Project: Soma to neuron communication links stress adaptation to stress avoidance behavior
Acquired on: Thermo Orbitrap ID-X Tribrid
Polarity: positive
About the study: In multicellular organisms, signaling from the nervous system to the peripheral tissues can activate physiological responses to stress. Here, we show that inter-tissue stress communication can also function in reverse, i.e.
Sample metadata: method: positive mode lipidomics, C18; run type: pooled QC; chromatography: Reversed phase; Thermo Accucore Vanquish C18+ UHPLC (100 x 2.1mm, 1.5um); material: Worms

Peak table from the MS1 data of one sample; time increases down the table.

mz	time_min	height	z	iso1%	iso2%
836.579	8.61	1.7e5	-	-	-
914.575	8.63	8.4e5	1	55	14
674.475	8.63	3.7e5	1	38	-
316.212	8.63	2.6e5	-	-	-
352.233	8.63	1.9e5	-	-	-
812.592	8.63	1.6e5	1	55	-
858.482	8.66	4.7e5	1	69	32
886.513	8.66	4.3e5	1	65	26
420.259	8.66	3.2e5	-	-	-
776.520	8.66	3.1e5	1	47	-
686.475	8.66	2.2e5	-	-	-
899.509	8.66	2.1e5	1	87	-
721.585	8.66	2.0e5	-	-	-
413.266	8.66	1.8e5	-	-	-
712.491	8.71	1.1e6	1	51	11
838.607	8.71	8.0e5	1	45	-
827.555	8.71	4.8e5	-	-	-
788.592	8.71	2.1e5	1	59	-
864.622	8.76	9.3e5	1	47	15
828.552	8.79	1.7e6	1	51	-
806.619	8.79	3.1e5	-	-	-
806.519	8.79	2.9e5	1	46	-
806.529	8.79	2.4e5	-	-	-
810.553	8.79	1.9e5	2	115	-
792.592	8.81	8.1e5	-	-	-
817.559	8.81	2.7e5	-	-	-
1206.326	8.81	1.5e5	2	118	-
792.602	8.84	1.1e6	1	48	-
804.046	8.84	3.7e5	1	25	-
792.491	8.84	3.2e5	1	62	-
792.629	8.84	3.0e5	-	-	-
893.672	8.84	2.2e5	1	72	-
792.464	8.84	1.9e5	-	-	-
792.045	8.84	1.5e5	-	-	-
879.659	8.86	3.3e5	1	53	-
1199.317	8.86	1.9e5	2	121	-
1481.106	8.86	1.8e5	1	91	-
909.670	8.86	1.5e5	-	-	-
888.623	8.91	3.0e5	-	-	-
852.552	8.94	3.9e5	1	64	-
762.564	8.94	2.5e5	1	42	-
752.520	8.96	1.1e6	1	37	-
724.491	8.96	6.4e5	1	49	-
788.591	8.96	5.6e5	1	45	9
840.551	8.96	3.4e5	1	49	-
728.522	8.96	2.6e5	1	46	-
876.623	8.96	1.9e5	1	63	-
1460.068	8.96	1.8e5	1	96	-
318.228	8.96	1.5e5	-	-	-
464.285	8.99	2.0e5	-	-	-
290.196	8.99	1.8e5	-	-	-
388.233	8.99	1.7e5	-	-	-
390.212	8.99	1.6e5	-	-	-
406.244	9.02	3.6e5	1	24	-
420.259	9.02	3.5e5	1	22	-
390.249	9.02	3.4e5	-	-	-
334.222	9.02	2.7e5	-	-	-
413.266	9.02	2.3e5	1	30	-
352.233	9.02	2.2e5	-	-	-
721.585	9.02	1.7e5	-	-	-
654.530	9.02	1.5e5	-	-	-
422.275	9.02	1.5e5	-	-	-
294.191	9.02	1.4e5	-	-	-
376.233	9.04	3.8e5	-	-	-
827.556	9.04	2.8e5	-	-	-
446.311	9.04	1.7e5	-	-	-
662.476	9.07	8.5e5	1	37	-
856.585	9.07	3.6e5	1	56	-
360.238	9.09	2.2e5	-	-	-
768.600	9.09	2.0e5	-	-	-
826.559	9.09	1.7e5	-	-	-
768.517	9.09	1.6e5	-	-	-
790.535	9.12	1.4e6	1	48	-
826.607	9.12	9.2e5	1	41	13
404.264	9.12	3.2e5	-	-	-
750.507	9.14	1.1e6	1	43	-
436.342	9.14	5.2e5	1	29	-
408.259	9.14	2.7e5	-	-	-
700.491	9.17	1.3e6	1	44	10
740.521	9.17	4.6e5	1	40	-
432.296	9.17	2.1e5	-	-	-
446.275	9.17	1.7e5	-	-	-
1486.085	9.17	1.6e5	1	82	46
756.590	9.17	1.5e5	-	-	-
723.588	9.19	1.0e6	1	50	12
814.607	9.19	8.1e5	1	48	21
392.264	9.19	2.6e5	-	-	-
776.592	9.19	2.3e5	1	45	-
800.520	9.19	2.3e5	-	-	-
300.181	9.19	2.0e5	-	-	-
847.603	9.19	1.9e5	-	-	-
348.238	9.19	1.8e5	-	-	-
1474.086	9.19	1.8e5	1	100	-
374.254	9.19	1.8e5	-	-	-
754.538	9.22	4.9e5	1	45	-
586.541	9.22	3.3e5	1	39	-
448.290	9.22	3.1e5	1	20	-
350.217	9.22	3.1e5	-	-	-
836.592	9.22	3.0e5	1	49	-
928.591	9.22	1.6e5	1	63	-
438.270	9.22	1.6e5	-	-	-
712.491	9.24	9.3e5	1	44	7
885.548	9.24	4.9e5	1	49	-
907.531	9.24	2.5e5	1	52	-
625.519	9.24	2.3e5	1	47	-
930.606	9.24	2.2e5	1	60	-
434.275	9.24	2.2e5	-	-	-
402.249	9.24	2.0e5	-	-	-
476.285	9.24	1.7e5	-	-	-
614.572	9.24	1.6e5	-	-	-
478.301	9.24	1.6e5	-	-	-
364.233	9.27	3.7e5	-	-	-
816.551	9.27	2.6e5	-	-	-
388.269	9.27	2.2e5	-	-	-
719.569	9.27	1.7e5	1	58	-
460.290	9.27	1.5e5	-	-	-
738.507	9.32	1.1e6	1	48	-
890.638	9.32	7.0e5	1	63	20
571.530	9.32	5.6e5	1	44	-
588.556	9.32	5.1e5	1	40	-
688.491	9.32	4.3e5	1	44	-
752.517	9.32	2.8e5	1	59	-
616.587	9.32	2.4e5	1	48	-
716.523	9.32	2.0e5	1	61	-
423.456	9.32	1.5e5	-	-	-
441.467	9.35	1.3e6	1	36	-
854.567	9.35	1.2e6	1	54	21
405.445	9.35	6.7e5	1	34	-
1274.003	9.35	3.4e5	1	71	39
1300.019	9.35	1.9e5	-	-	-
788.591	9.35	1.7e5	1	69	-
1235.988	9.35	1.6e5	-	-	-
790.535	9.37	1.2e6	1	48	-
764.523	9.37	7.5e5	1	48	-
554.441	9.37	7.0e5	1	36	-
652.494	9.37	2.4e5	-	-	-
1498.085	9.37	1.6e5	1	95	-
470.493	9.37	1.5e5	-	-	-
407.425	9.40	6.2e5	1	36	-
838.606	9.40	5.5e5	1	64	-
442.462	9.40	2.8e5	-	-	-
612.483	9.40	1.7e5	-	-	-
585.509	9.40	1.6e5	-	-	-
802.536	9.42	1.0e6	1	58	-
806.608	9.42	8.4e5	-	-	-
780.506	9.45	2.7e5	-	-	-
806.505	9.47	5.8e5	1	63	-
726.506	9.47	5.8e5	1	38	-
845.528	9.47	1.7e5	-	-	-
807.611	9.50	6.8e5	-	-	-
806.647	9.50	4.1e5	-	-	-
805.949	9.50	2.0e5	-	-	-
923.684	9.50	1.7e5	-	-	-
1220.342	9.52	4.8e5	2	127	-
907.688	9.52	2.7e5	1	72	-
759.563	9.52	2.5e5	-	-	-
807.186	9.52	1.6e5	-	-	-
427.414	9.52	1.6e5	-	-	-
818.061	9.55	5.0e5	-	-	-
893.673	9.55	3.6e5	1	58	-
806.661	9.55	3.5e5	-	-	-
806.491	9.55	3.4e5	1	63	-
844.525	9.55	3.0e5	-	-	-
776.524	9.55	1.5e5	1	54	-
688.491	9.57	1.6e6	1	33	8
1494.054	9.57	4.4e5	1	91	42
1456.038	9.57	1.5e5	1	106	-
650.476	9.60	4.3e5	1	46	-
512.467	9.60	1.8e5	-	-	-
791.556	9.60	1.5e5	-	-	-
806.061	9.63	1.8e5	-	-	-
703.575	9.65	1.6e6	1	49	12
794.531	9.68	2.1e5	-	-	-
811.560	9.68	2.1e5	-	-	-
1488.101	9.70	1.6e6	1	85	43
802.607	9.70	8.7e5	1	55	13
570.547	9.70	6.0e5	1	32	-
742.561	9.70	5.7e5	1	42	-
368.389	9.70	5.4e5	1	23	-
1486.108	9.70	3.8e5	1	80	-
1450.085	9.70	2.8e5	1	86	-
766.536	9.73	1.7e6	1	46	-
816.551	9.73	1.6e6	1	44	-
852.622	9.73	9.9e5	1	61	17
744.588	9.73	3.2e5	-	-	-
794.520	9.73	2.4e5	-	-	-
787.618	9.73	1.7e5	1	53	-
764.543	9.73	1.5e5	-	-	-
758.581	9.73	1.5e5	-	-	-
1462.086	9.75	1.6e5	1	104	-
782.606	9.78	2.7e5	-	-	-
629.457	9.78	1.9e5	1	45	-
840.622	9.80	1.1e6	1	61	19
754.538	9.80	7.0e5	1	48	-
740.520	9.80	3.8e5	1	44	-
818.571	9.80	2.8e5	1	67	-
399.337	9.80	2.6e5	1	42	-
783.620	9.80	1.6e5	-	-	-
676.491	9.83	1.2e6	1	39	10
714.507	9.83	1.1e6	1	52	11
